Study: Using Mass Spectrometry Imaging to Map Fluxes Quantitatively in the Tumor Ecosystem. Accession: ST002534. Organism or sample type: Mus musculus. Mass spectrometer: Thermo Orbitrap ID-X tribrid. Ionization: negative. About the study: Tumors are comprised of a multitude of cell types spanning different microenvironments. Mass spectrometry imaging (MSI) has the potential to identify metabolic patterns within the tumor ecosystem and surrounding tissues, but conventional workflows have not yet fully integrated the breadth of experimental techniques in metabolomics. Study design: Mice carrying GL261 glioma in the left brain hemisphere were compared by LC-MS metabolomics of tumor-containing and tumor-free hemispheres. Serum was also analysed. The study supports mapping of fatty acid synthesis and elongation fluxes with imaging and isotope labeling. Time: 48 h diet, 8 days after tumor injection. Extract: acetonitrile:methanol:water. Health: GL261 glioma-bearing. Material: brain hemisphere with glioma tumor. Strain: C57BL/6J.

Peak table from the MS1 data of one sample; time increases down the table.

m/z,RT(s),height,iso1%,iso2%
377.002,313,2.6e3,-,-
565.178,313,2.5e3,-,-
258.968,313,2.0e3,-,-
299.025,313,1.8e3,-,-
173.957,315,6.1e3,-,-
354.956,315,5.4e3,-,-
99.020,315,3.2e3,-,-
482.092,315,2.6e3,-,-
167.021,315,1.8e3,-,-
203.056,315,1.6e3,-,-
112.052,317,2.3e4,-,-
111.009,317,1.2e4,-,-
168.078,317,9.1e3,-,-
117.019,317,9.0e3,-,-
125.900,317,7.8e3,-,-
88.040,317,7.1e3,-,-
155.947,317,6.6e3,-,-
71.014,317,6.3e3,-,-
146.046,317,5.6e3,-,-
78.967,317,5.4e3,-,-
176.028,317,4.7e3,-,-
121.029,317,4.3e3,-,-
103.004,317,3.1e3,-,-
80.975,317,2.7e3,-,-
236.953,317,2.2e3,-,-
142.998,317,2.1e3,-,-
209.030,319,2.1e4,9,-
171.030,319,1.7e4,-,-
321.049,319,7.8e3,-,-
92.022,319,6.1e3,-,-
83.014,319,4.9e3,-,-
157.036,319,4.7e3,-,-
245.114,319,3.9e3,-,-
174.014,319,3.1e3,-,-
242.052,319,3.1e3,-,-
360.106,319,2.9e3,-,-
169.098,319,2.6e3,-,-
127.040,319,2.5e3,-,-
361.007,319,2.2e3,-,-
334.063,319,1.9e3,-,-
